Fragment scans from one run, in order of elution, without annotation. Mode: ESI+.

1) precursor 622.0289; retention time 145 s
622.030 1.00 | 620.249 0.09 | 559.102 0.09 | 544.060 0.10 | 539.997 0.13
536.082 0.14 | 514.186 0.09 | 496.003 0.11 | 480.068 0.11 | 476.114 0.08
468.229 0.13 | 463.149 0.09 | 461.211 0.09 | 460.081 0.11 | 428.518 0.12
418.002 0.08 | 401.157 0.09 | 394.095 0.13 | 376.120 0.11 | 374.996 0.10
373.064 0.10 | 371.072 0.12 | 355.196 0.10 | 349.954 0.11 | 344.085 0.09
343.126 0.10 | 332.008 0.12 | 325.022 0.11 | 322.064 0.16 | 310.174 0.08
310.095 0.14 | 260.102 0.13 | 254.032 0.12 | 229.974 0.12 | 222.072 0.09
182.957 0.12

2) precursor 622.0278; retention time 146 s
622.033 1.00 | 540.013 0.37 | 536.071 0.12 | 525.307 0.10 | 498.652 0.10
458.150 0.11 | 457.163 0.11 | 441.956 0.12 | 438.179 0.14 | 427.167 0.10
424.973 0.09 | 395.128 0.09 | 394.977 0.15 | 392.057 0.15 | 385.184 0.11
383.094 0.16 | 368.923 0.13 | 365.080 0.14 | 363.132 0.12 | 356.003 0.14
345.194 0.12 | 344.088 0.09 | 337.090 0.16 | 333.104 0.13 | 313.075 0.12
311.169 0.12 | 311.053 0.10 | 309.129 0.10 | 307.075 0.09 | 301.072 0.10
300.051 0.11 | 296.134 0.16 | 287.994 0.13 | 267.126 0.11 | 257.141 0.09
219.059 0.10

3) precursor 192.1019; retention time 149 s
192.103 1.00 | 174.090 0.10

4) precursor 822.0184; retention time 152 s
822.017 1.00 | 810.211 0.13 | 793.083 0.13 | 757.992 0.13 | 755.136 0.19
668.094 0.14 | 663.202 0.12 | 645.159 0.13 | 639.212 0.14 | 608.278 0.16
607.061 0.15 | 599.087 0.14 | 590.084 0.12 | 570.620 0.22 | 570.116 0.14
560.189 0.13 | 551.206 0.15 | 545.180 0.16 | 540.104 0.14 | 511.174 0.17
509.010 0.18 | 495.093 0.18 | 487.563 0.14 | 473.942 0.12 | 466.157 0.12
461.556 0.18 | 430.084 0.14 | 428.055 0.14 | 408.122 0.14 | 408.055 0.12
404.076 0.13 | 386.216 0.13 | 353.101 0.14 | 304.041 0.14 | 294.145 0.17
230.100 0.13

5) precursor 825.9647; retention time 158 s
825.961 1.00 | 822.019 0.07 | 811.089 0.06 | 775.056 0.06 | 711.190 0.10
621.026 0.06 | 611.541 0.09 | 569.223 0.07 | 567.127 0.06 | 561.527 0.07
547.111 0.06 | 542.489 0.06 | 533.022 0.07 | 509.120 0.07 | 507.121 0.09
500.136 0.09 | 485.556 0.07 | 479.217 0.09 | 477.080 0.10 | 474.157 0.10
463.076 0.09 | 440.223 0.06 | 423.057 0.09 | 387.147 0.06 | 385.060 0.09
378.079 0.07 | 375.166 0.06 | 370.119 0.07 | 349.112 0.09 | 319.094 0.07
318.093 0.07 | 283.072 0.06 | 279.088 0.10 | 273.150 0.07 | 267.016 0.07
259.098 0.07

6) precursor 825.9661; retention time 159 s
825.967 1.00 | 822.008 0.13 | 766.092 0.04 | 762.958 0.03 | 706.024 0.04
702.016 0.04 | 651.970 0.03 | 620.094 0.03 | 609.249 0.05 | 585.140 0.05
578.016 0.04 | 577.165 0.05 | 553.172 0.04 | 547.132 0.04 | 532.094 0.03
493.195 0.03 | 493.065 0.04 | 490.576 0.06 | 490.057 0.05 | 488.123 0.07
464.156 0.04 | 461.161 0.03 | 455.143 0.03 | 439.066 0.03 | 385.102 0.04
382.069 0.03 | 368.140 0.04 | 364.098 0.04 | 351.136 0.04 | 348.084 0.03
340.110 0.04 | 307.078 0.03 | 304.158 0.04 | 303.017 0.05 | 287.145 0.04
237.098 0.04

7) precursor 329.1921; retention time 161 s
329.194 1.00 | 327.175 0.23 | 327.134 0.05 | 311.073 0.04 | 300.999 0.07
299.100 0.07 | 296.986 0.05 | 288.117 0.07 | 276.047 0.04 | 270.112 0.05
268.085 0.06 | 265.249 0.05 | 264.176 0.05 | 264.075 0.02 | 256.088 0.06
231.026 0.10 | 229.111 0.09 | 225.066 0.04 | 219.057 0.07 | 215.020 0.07
211.020 0.08 | 210.075 0.07 | 204.172 0.06 | 199.023 0.05 | 196.027 0.08
195.028 0.05 | 192.067 0.07 | 191.048 0.11 | 183.025 0.11 | 179.038 0.07
177.192 0.03 | 177.133 0.06 | 174.134 0.07

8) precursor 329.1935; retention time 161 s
329.194 1.00 | 327.177 0.33 | 311.169 0.05 | 304.294 0.07 | 301.125 0.08
291.009 0.06 | 284.056 0.06 | 283.138 0.08 | 282.160 0.08 | 271.084 0.06
268.140 0.08 | 267.030 0.05 | 263.012 0.04 | 253.085 0.06 | 252.125 0.05
251.020 0.05 | 249.151 0.07 | 238.150 0.05 | 230.085 0.05 | 229.048 0.05
218.082 0.06 | 216.038 0.05 | 208.138 0.09 | 207.102 0.06 | 206.995 0.06
201.119 0.06 | 200.990 0.09 | 197.067 0.06 | 197.049 0.05 | 197.007 0.05
194.046 0.05 | 189.057 0.08 | 186.167 0.08 | 180.074 0.06 | 177.030 0.07
162.018 0.08

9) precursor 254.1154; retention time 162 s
254.117 1.00 | 243.047 0.06 | 242.973 0.07 | 241.106 0.08 | 238.072 0.07
223.086 0.04 | 222.112 0.06 | 221.065 0.04 | 217.160 0.05 | 217.126 0.03
209.130 0.09 | 208.113 0.30 | 193.885 0.04 | 193.086 0.08 | 193.064 0.07
191.070 0.08 | 190.055 0.08 | 189.056 0.05 | 178.085 0.08 | 177.109 0.05
177.018 0.08 | 173.059 0.06

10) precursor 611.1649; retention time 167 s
575.143 0.21 | 557.140 0.15 | 547.248 0.14 | 515.114 0.26 | 491.122 0.22
461.105 0.14 | 451.016 0.14 | 425.170 0.16 | 425.116 0.16 | 413.078 0.19
411.092 0.18 | 396.069 0.20 | 395.091 0.19 | 377.142 0.16 | 369.175 0.17
368.094 0.13 | 365.141 0.13 | 359.188 0.16 | 353.054 0.24 | 339.074 0.25
337.171 0.15 | 336.113 0.13 | 329.080 0.15 | 325.162 0.13 | 315.108 0.13
314.104 0.14 | 313.160 0.15 | 293.110 0.13 | 288.076 0.14 | 287.055 1.00
283.026 0.14 | 271.094 0.13 | 269.064 0.29 | 265.031 0.19 | 247.072 0.17
197.133 0.15

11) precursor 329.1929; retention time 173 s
329.189 1.00 | 327.177 0.39 | 325.998 0.09 | 325.139 0.09 | 311.102 0.10
310.082 0.09 | 289.097 0.09 | 288.066 0.08 | 282.033 0.11 | 280.122 0.09
279.042 0.08 | 273.979 0.11 | 269.113 0.13 | 267.082 0.14 | 264.122 0.10
264.064 0.14 | 252.031 0.10 | 250.058 0.09 | 249.145 0.13 | 247.126 0.12
245.079 0.07 | 240.123 0.09 | 238.050 0.10 | 236.144 0.09 | 221.185 0.10
218.066 0.10 | 218.031 0.10 | 213.063 0.09 | 211.997 0.11 | 211.025 0.13
207.078 0.11 | 205.088 0.14 | 205.022 0.15 | 193.049 0.08 | 185.030 0.10
175.050 0.12

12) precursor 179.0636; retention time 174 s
179.064 1.00 | 162.016 0.15

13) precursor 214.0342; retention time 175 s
214.033 0.20 | 200.016 0.15 | 196.024 1.00 | 195.102 0.16 | 186.105 0.18
182.005 0.40 | 178.014 0.57 | 164.996 0.18 | 163.995 0.53

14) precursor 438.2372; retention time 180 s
438.244 1.00 | 421.448 0.25 | 405.120 0.19 | 405.082 0.22 | 404.042 0.15
377.212 0.16 | 377.125 0.16 | 350.074 0.19 | 302.027 0.16 | 299.030 0.18
296.162 0.19 | 292.045 0.15 | 290.139 0.15 | 288.090 0.16 | 287.064 0.15
283.089 0.27 | 279.140 0.17 | 276.147 0.15 | 265.143 0.21 | 259.069 0.17
256.097 0.18 | 253.082 0.16 | 252.059 0.31 | 239.105 0.14 | 239.084 0.19
234.080 0.19 | 233.115 0.16 | 230.120 0.24 | 229.118 0.36 | 226.119 0.20
223.096 0.16 | 216.058 0.14 | 212.982 0.21 | 197.133 0.22 | 193.057 0.30
188.126 0.23

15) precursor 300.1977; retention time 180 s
298.200 0.11 | 289.034 0.06 | 283.092 0.07 | 279.014 0.07 | 274.989 0.08
269.163 0.06 | 267.014 0.05 | 263.024 0.05 | 257.243 0.06 | 245.145 0.06
244.039 0.05 | 243.123 0.06 | 242.138 0.09 | 241.052 0.07 | 238.042 0.06
233.124 0.06 | 228.125 0.05 | 228.055 0.06 | 222.080 0.09 | 221.028 0.07
218.147 0.05 | 217.129 0.12 | 216.122 1.00 | 212.096 0.07 | 209.126 0.05
207.059 0.05 | 206.126 0.06 | 203.095 0.05 | 202.106 0.63 | 201.184 0.06
193.135 0.15 | 190.140 0.07 | 185.093 0.06 | 183.096 0.07 | 173.075 0.05
167.081 0.07

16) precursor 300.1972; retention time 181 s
300.194 0.06 | 292.067 0.04 | 284.185 0.06 | 284.149 0.04 | 281.083 0.07
275.093 0.05 | 274.032 0.04 | 273.069 0.04 | 270.095 0.05 | 270.046 0.04
263.106 0.05 | 258.248 0.04 | 258.180 0.04 | 256.186 0.04 | 255.151 0.04
249.112 0.07 | 240.090 0.04 | 234.172 0.04 | 230.014 0.06 | 229.149 0.04
228.142 0.04 | 225.135 0.04 | 225.107 0.08 | 218.130 0.05 | 216.121 1.00
216.023 0.05 | 215.203 0.04 | 215.142 0.05 | 209.016 0.04 | 203.106 0.08
202.105 0.66 | 195.064 0.06 | 193.137 0.07 | 192.100 0.04 | 183.102 0.05
167.065 0.05

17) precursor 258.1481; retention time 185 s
214.960 0.02 | 214.095 0.17 | 213.090 1.00 | 201.004 0.02 | 198.063 0.12
196.078 0.02 | 195.080 0.16 | 194.069 0.03 | 186.101 0.02 | 185.095 0.31
177.071 0.03 | 171.074 0.06 | 170.071 0.06 | 165.072 0.04

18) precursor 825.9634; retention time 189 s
825.963 1.00 | 823.040 0.07 | 822.012 0.09 | 766.212 0.07 | 751.160 0.07
694.388 0.05 | 666.261 0.06 | 653.088 0.07 | 637.046 0.06 | 599.538 0.06
566.681 0.07 | 564.086 0.05 | 560.202 0.05 | 548.682 0.05 | 500.129 0.05
494.212 0.08 | 477.020 0.06 | 476.164 0.05 | 453.119 0.06 | 434.089 0.11
433.055 0.07 | 410.124 0.05 | 395.139 0.06 | 389.048 0.06 | 387.092 0.06
374.055 0.06 | 370.066 0.05 | 354.124 0.07 | 323.112 0.06 | 322.067 0.07
316.119 0.06 | 306.095 0.08 | 303.039 0.07 | 298.057 0.06 | 275.018 0.06
218.085 0.06

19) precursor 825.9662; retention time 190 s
825.964 1.00 | 822.027 0.05 | 812.151 0.05 | 783.925 0.04 | 717.298 0.04
644.081 0.04 | 622.776 0.04 | 603.043 0.04 | 581.958 0.05 | 580.533 0.06
557.157 0.09 | 519.161 0.05 | 512.305 0.04 | 497.151 0.04 | 489.014 0.04
485.155 0.04 | 473.162 0.05 | 469.053 0.04 | 464.030 0.06 | 448.077 0.04
447.920 0.04 | 433.046 0.05 | 428.115 0.05 | 418.098 0.05 | 409.160 0.04
377.211 0.05 | 372.938 0.04 | 353.009 0.05 | 330.024 0.04 | 329.085 0.05
328.110 0.06 | 313.127 0.04 | 298.139 0.06 | 292.072 0.05 | 258.090 0.05
213.127 0.06

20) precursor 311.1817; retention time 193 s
311.183 1.00 | 309.159 0.11 | 309.133 0.17 | 295.194 0.07 | 293.152 0.09
291.119 0.07 | 283.107 0.06 | 279.011 0.07 | 275.998 0.08 | 261.007 0.34
251.058 0.10 | 250.069 0.08 | 249.140 0.14 | 246.989 0.28 | 246.041 0.07
242.991 0.08 | 239.054 0.06 | 236.061 0.09 | 234.118 0.08 | 234.086 0.09
230.162 0.08 | 222.141 0.08 | 222.038 0.11 | 217.009 0.08 | 207.150 0.09
205.095 0.06 | 201.053 0.09 | 199.053 0.09 | 198.994 0.12 | 190.078 0.11
189.069 0.09 | 189.016 0.11 | 182.045 0.09 | 181.120 0.09 | 179.032 0.13
177.013 0.18

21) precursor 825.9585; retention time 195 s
825.963 1.00 | 822.015 0.12 | 755.148 0.05 | 744.219 0.07 | 734.259 0.04
688.061 0.06 | 680.237 0.07 | 679.175 0.05 | 561.933 0.04 | 554.201 0.05
515.172 0.05 | 495.119 0.04 | 479.088 0.05 | 473.140 0.05 | 466.992 0.06
458.159 0.04 | 455.096 0.13 | 433.109 0.05 | 427.067 0.05 | 413.145 0.06
399.172 0.05 | 398.138 0.04 | 378.027 0.06 | 377.153 0.04 | 367.206 0.06
353.002 0.05 | 352.197 0.04 | 349.214 0.06 | 345.069 0.05 | 331.097 0.05
312.148 0.05 | 310.140 0.05 | 305.029 0.05 | 239.084 0.05 | 213.122 0.05
193.081 0.09

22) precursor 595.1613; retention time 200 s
544.313 0.06 | 499.117 0.06 | 431.150 0.06 | 423.281 0.05 | 409.151 0.05
401.100 0.06 | 374.179 0.06 | 374.045 0.06 | 367.147 0.05 | 351.180 0.05
338.104 0.05 | 337.149 0.07 | 335.168 0.05 | 329.067 0.05 | 325.164 0.11
324.109 0.07 | 322.131 0.07 | 321.134 0.09 | 301.081 0.06 | 295.142 0.07
293.101 0.06 | 288.706 0.06 | 288.061 0.12 | 287.055 1.00 | 283.163 0.06
283.110 0.09 | 269.151 0.05 | 266.063 0.06 | 242.096 0.05 | 241.096 0.06
227.137 0.06 | 216.095 0.07 | 215.149 0.07 | 211.142 0.06 | 205.118 0.07
185.096 0.06

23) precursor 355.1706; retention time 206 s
355.172 1.00 | 353.148 0.04 | 337.163 0.04 | 327.223 0.04 | 326.221 0.04
325.195 0.05 | 311.130 0.06 | 308.091 0.04 | 301.152 0.04 | 296.185 0.05
293.187 0.05 | 292.094 0.06 | 272.103 0.04 | 268.167 0.05 | 262.105 0.05
261.118 0.07 | 259.139 0.08 | 245.137 0.06 | 243.055 0.06 | 239.137 0.04
239.089 0.04 | 235.095 0.08 | 230.078 0.04 | 229.068 0.05 | 229.008 0.04
222.110 0.15 | 219.109 0.08 | 219.027 0.05 | 211.144 0.04 | 205.052 0.05
203.061 0.13 | 193.069 0.04 | 192.022 0.06 | 191.079 0.05 | 184.066 0.05
174.970 0.05

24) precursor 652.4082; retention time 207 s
650.260 0.29 | 620.180 0.17 | 613.423 0.19 | 587.221 0.17 | 528.964 0.16
513.054 0.17 | 472.237 0.19 | 456.090 0.28 | 452.067 0.17 | 403.105 0.19
402.202 0.21 | 385.095 0.16 | 379.181 0.19 | 365.191 0.18 | 364.071 0.18
355.175 1.00 | 337.163 0.27 | 332.037 0.17 | 329.188 0.17 | 316.219 0.19
315.106 0.18 | 284.119 0.20 | 280.077 0.16 | 279.155 0.21 | 273.097 0.19
272.118 0.20 | 268.130 0.16 | 264.083 0.16 | 255.043 0.18 | 254.134 0.17
249.114 0.16 | 240.040 0.18 | 209.115 0.20 | 203.122 0.17 | 185.090 0.20
180.069 0.29

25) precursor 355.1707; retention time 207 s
355.167 1.00 | 353.181 0.04 | 320.013 0.05 | 311.220 0.06 | 307.051 0.07
295.127 0.06 | 293.978 0.04 | 290.065 0.06 | 277.078 0.06 | 273.190 0.06
270.089 0.06 | 267.087 0.05 | 263.011 0.05 | 262.033 0.05 | 261.135 0.09
261.042 0.05 | 259.046 0.05 | 253.045 0.04 | 246.990 0.06 | 245.016 0.06
241.984 0.09 | 241.134 0.06 | 239.177 0.08 | 237.050 0.05 | 233.119 0.05
232.980 0.06 | 226.043 0.04 | 213.132 0.05 | 205.155 0.04 | 205.048 0.07
205.029 0.06 | 203.046 0.13 | 193.048 0.07 | 190.012 0.06 | 185.037 0.07
171.109 0.06

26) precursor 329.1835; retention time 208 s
327.199 0.09 | 310.146 0.04 | 297.049 0.04 | 296.093 0.04 | 294.111 0.04
289.072 0.04 | 271.060 0.06 | 268.220 0.04 | 261.109 0.04 | 259.088 0.04
257.091 0.07 | 253.109 0.04 | 252.131 0.06 | 251.126 0.37 | 239.142 0.06
235.175 0.04 | 234.085 0.06 | 233.118 1.00 | 230.124 0.05 | 229.097 0.04
226.161 0.04 | 221.131 0.04 | 221.010 0.04 | 219.011 0.04 | 215.107 0.08
214.085 0.04 | 214.049 0.04 | 210.077 0.07 | 207.148 0.04 | 205.119 0.07
197.131 0.04 | 197.057 0.04 | 197.004 0.04 | 191.143 0.05 | 189.130 0.04
187.111 0.09

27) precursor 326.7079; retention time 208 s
312.146 0.09 | 311.141 0.09 | 309.100 0.10 | 307.146 0.14 | 285.273 0.10
283.129 0.09 | 281.185 0.17 | 281.060 0.09 | 274.186 0.09 | 268.109 0.12
265.076 0.09 | 257.112 0.11 | 251.126 0.32 | 249.061 0.13 | 243.047 0.10
235.008 0.11 | 234.124 0.14 | 233.116 1.00 | 229.088 0.11 | 224.089 0.09
220.057 0.12 | 219.134 0.10 | 217.058 0.13 | 215.107 0.18 | 205.122 0.29
205.082 0.11 | 200.135 0.09 | 197.042 0.13 | 195.134 0.10 | 195.088 0.09
191.036 0.09 | 187.132 0.09 | 187.109 0.23 | 184.071 0.09 | 175.109 0.09
167.072 0.12

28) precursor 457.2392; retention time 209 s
457.236 1.00 | 455.211 0.12 | 455.175 0.09 | 439.115 0.12 | 423.211 0.09
409.051 0.13 | 385.193 0.10 | 378.101 0.09 | 371.133 0.12 | 366.020 0.11
338.141 0.11 | 332.073 0.10 | 328.099 0.10 | 324.033 0.11 | 311.974 0.12
311.076 0.12 | 310.047 0.09 | 309.078 0.09 | 303.056 0.10 | 288.038 0.09
287.052 0.19 | 286.028 0.12 | 272.092 0.12 | 269.144 0.11 | 265.139 0.13
254.169 0.09 | 249.055 0.09 | 245.073 0.10 | 244.060 0.11 | 240.137 0.11
235.100 0.09 | 233.097 0.11 | 222.120 0.12 | 220.079 0.15 | 193.113 0.10
187.082 0.10

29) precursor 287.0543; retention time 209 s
287.059 1.00 | 285.046 0.27 | 271.191 0.12 | 271.085 0.07 | 266.106 0.14
257.161 0.19 | 257.038 0.14 | 256.140 0.07 | 253.102 0.09 | 241.118 0.06
241.081 0.33 | 238.173 0.07 | 231.067 0.03 | 229.071 0.09 | 225.050 0.09
225.022 0.09 | 222.094 0.10 | 222.043 0.15 | 217.239 0.04 | 216.032 0.07
215.119 0.11 | 214.048 0.11 | 213.052 0.13 | 209.129 0.11 | 199.113 0.10
199.038 0.09 | 198.050 0.07 | 196.091 0.09 | 188.113 0.06 | 181.166 0.07
181.092 0.08 | 181.040 0.05

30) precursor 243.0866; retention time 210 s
243.086 0.93 | 241.142 0.04 | 238.044 0.05 | 225.072 0.04 | 218.079 0.08
216.077 0.59 | 210.035 0.05 | 207.101 0.05 | 201.082 0.05 | 200.077 0.03
200.022 0.06 | 199.071 0.14 | 198.066 1.00 | 197.093 0.09 | 182.068 0.03
174.783 0.02 | 173.090 0.11 | 172.185 0.02 | 172.162 0.03 | 172.125 0.08
172.086 0.60

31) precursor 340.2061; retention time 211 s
338.070 0.42 | 324.163 0.38 | 323.225 0.35 | 323.121 0.41 | 323.100 0.40
321.167 0.43 | 317.068 0.39 | 316.123 0.52 | 306.119 0.55 | 305.062 0.40
303.056 0.48 | 296.186 0.46 | 293.151 0.45 | 287.052 1.00 | 277.188 0.39
272.085 0.42 | 271.084 0.47 | 262.162 0.61 | 261.042 0.52 | 255.096 0.61
249.027 0.46 | 245.113 0.35 | 245.070 0.55 | 243.993 0.49 | 236.056 0.63
225.979 0.45 | 218.080 0.64 | 209.064 0.53 | 206.149 0.46 | 205.149 0.48
205.052 0.52 | 201.052 0.40 | 198.125 0.45 | 192.038 0.39 | 185.130 0.47
179.991 0.47

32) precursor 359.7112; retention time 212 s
358.211 0.23 | 347.148 0.24 | 337.167 0.32 | 335.208 0.22 | 329.117 0.24
326.023 0.19 | 323.192 0.20 | 312.197 0.24 | 301.074 0.25 | 297.090 0.23
295.091 0.19 | 286.024 0.20 | 284.137 0.24 | 270.194 0.23 | 267.069 0.22
255.047 0.29 | 253.101 0.28 | 245.148 0.57 | 245.073 0.20 | 241.198 0.20
240.092 0.26 | 237.246 0.23 | 232.130 0.21 | 217.131 0.23 | 216.120 1.00
216.092 0.25 | 215.150 0.23 | 214.180 0.26 | 209.041 0.25 | 208.093 0.21
202.105 0.55 | 198.084 0.28 | 195.110 0.22 | 187.139 0.24 | 187.108 0.20
166.038 0.21

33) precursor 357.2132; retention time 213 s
355.217 0.23 | 355.167 0.32 | 342.111 0.17 | 339.991 0.11 | 330.227 0.11
328.030 0.16 | 324.213 0.41 | 317.036 0.16 | 313.109 0.24 | 301.079 0.29
296.176 0.13 | 287.996 0.14 | 284.969 0.13 | 281.155 0.16 | 274.179 0.14
259.098 0.15 | 257.087 0.11 | 251.106 0.25 | 251.067 0.17 | 245.070 0.13
243.100 0.17 | 242.078 0.13 | 240.995 0.16 | 239.140 0.14 | 233.114 0.15
232.096 0.13 | 223.104 0.16 | 223.038 0.14 | 216.124 1.00 | 205.078 0.14
203.072 0.20 | 202.103 0.38 | 194.082 0.18 | 189.170 0.12 | 186.104 0.12
184.127 0.14

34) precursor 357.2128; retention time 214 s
355.143 0.11 | 340.177 0.13 | 338.219 0.10 | 338.108 0.11 | 337.163 0.09
326.232 0.10 | 324.210 0.16 | 323.141 0.09 | 321.218 0.16 | 313.074 0.12
310.068 0.11 | 309.215 0.12 | 309.180 0.10 | 308.225 0.10 | 298.211 0.13
283.049 0.09 | 282.170 0.09 | 281.129 0.12 | 281.079 0.12 | 267.090 0.11
266.101 0.09 | 259.123 0.09 | 257.109 0.14 | 251.077 0.10 | 250.150 0.11
246.077 0.16 | 246.038 0.13 | 237.074 0.14 | 217.123 0.12 | 216.120 1.00
202.108 0.45 | 201.125 0.14 | 201.055 0.12 | 197.070 0.11 | 186.114 0.13
183.111 0.11

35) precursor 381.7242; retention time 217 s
346.977 0.26 | 329.166 0.31 | 321.133 0.33 | 320.093 0.23 | 319.158 0.24
309.144 0.23 | 302.092 0.23 | 289.115 0.27 | 281.172 0.32 | 277.099 0.68
277.047 0.28 | 274.106 0.32 | 273.094 0.24 | 273.045 0.25 | 266.037 0.22
260.085 0.23 | 253.046 0.25 | 251.056 0.32 | 249.100 0.25 | 246.093 0.36
241.027 0.25 | 235.161 0.24 | 235.020 0.26 | 231.046 0.23 | 230.051 0.30
227.171 0.23 | 223.123 0.28 | 218.082 0.28 | 217.096 0.23 | 213.094 0.22
207.075 0.33 | 194.009 0.32 | 193.093 0.24 | 192.956 0.28 | 183.151 1.00
167.073 0.26

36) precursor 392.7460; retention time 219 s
376.207 0.66 | 374.307 0.65 | 374.236 0.48 | 359.091 0.84 | 357.162 0.54
349.184 0.84 | 348.052 0.72 | 338.136 0.51 | 331.166 0.56 | 319.216 0.55
307.220 1.00 | 305.154 0.52 | 305.038 0.47 | 302.022 0.65 | 299.145 0.57
298.037 0.52 | 284.193 0.49 | 273.067 0.55 | 266.032 0.54 | 262.125 0.63
261.131 0.65 | 260.060 0.50 | 257.100 0.54 | 241.134 0.58 | 230.084 0.51
225.098 0.60 | 225.043 0.49 | 221.149 0.48 | 218.085 0.53 | 211.057 0.49
208.098 0.62 | 205.134 0.55 | 205.040 0.50 | 197.133 0.55 | 183.106 0.78
177.062 0.60

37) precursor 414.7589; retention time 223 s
413.250 1.00 | 413.218 0.34 | 413.181 0.34 | 412.239 0.38 | 412.198 0.53
393.197 0.24 | 354.186 0.19 | 354.060 0.25 | 352.259 0.22 | 349.165 0.27
345.116 0.26 | 343.137 0.24 | 339.013 0.19 | 337.051 0.39 | 334.168 0.24
333.120 0.19 | 329.247 0.20 | 327.028 0.24 | 326.071 0.28 | 325.026 0.20
307.100 0.27 | 275.214 0.19 | 275.083 0.21 | 265.169 0.20 | 265.130 0.26
263.068 0.23 | 258.195 0.23 | 256.114 0.23 | 244.125 0.30 | 237.179 0.19
237.094 0.23 | 233.054 0.25 | 230.040 0.20 | 206.052 0.19 | 198.112 0.24
179.104 0.20

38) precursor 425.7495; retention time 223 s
423.237 0.60 | 407.320 0.78 | 403.211 0.52 | 388.173 0.52 | 355.029 0.89
346.229 0.56 | 343.004 0.70 | 342.085 0.63 | 331.124 0.53 | 321.122 0.70
321.086 0.66 | 309.142 0.51 | 298.963 0.56 | 287.143 0.52 | 285.182 1.00
281.068 0.77 | 271.125 0.72 | 267.170 0.59 | 257.188 0.53 | 253.087 0.54
247.065 0.65 | 240.114 0.52 | 229.167 0.53 | 221.116 0.59 | 196.078 0.52
175.072 0.58

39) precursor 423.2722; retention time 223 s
423.278 0.84 | 421.235 1.00 | 403.210 0.39 | 390.062 0.34 | 387.245 0.70
382.216 0.56 | 374.225 0.32 | 374.123 0.46 | 371.194 0.38 | 362.196 0.32
357.079 0.39 | 348.919 0.40 | 335.196 0.38 | 328.664 0.73 | 318.139 0.42
313.211 0.33 | 309.132 0.40 | 308.035 0.41 | 305.109 0.50 | 294.084 0.34
284.141 0.41 | 262.126 0.43 | 261.170 0.38 | 261.122 0.36 | 258.031 0.47
235.090 0.33 | 230.068 0.35 | 229.078 0.41 | 227.103 0.40 | 226.068 0.39
225.129 0.42 | 208.179 0.37 | 193.101 0.40

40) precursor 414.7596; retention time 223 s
413.242 1.00 | 413.204 0.46 | 397.232 0.29 | 397.187 0.21 | 377.174 0.37
372.120 0.28 | 353.266 0.35 | 352.151 0.21 | 350.120 0.31 | 347.188 0.26
333.135 0.31 | 331.171 0.33 | 324.096 0.20 | 323.029 0.21 | 317.199 0.23
306.029 0.21 | 293.071 0.23 | 278.122 0.22 | 260.086 0.23 | 259.051 0.20
243.135 0.20 | 241.210 0.21 | 237.049 0.24 | 236.147 0.22 | 235.078 0.27
231.078 0.24 | 225.151 0.23 | 222.110 0.26 | 220.089 0.27 | 218.052 0.20
213.045 0.20 | 210.068 0.24 | 207.095 0.22 | 201.161 0.21 | 199.077 0.25
191.144 0.25

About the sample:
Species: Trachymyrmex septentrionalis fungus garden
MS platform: maXis
Sample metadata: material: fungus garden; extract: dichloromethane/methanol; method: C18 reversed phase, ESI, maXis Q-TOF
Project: NSF T septentrionalis Fungus Gardens Extracts 01
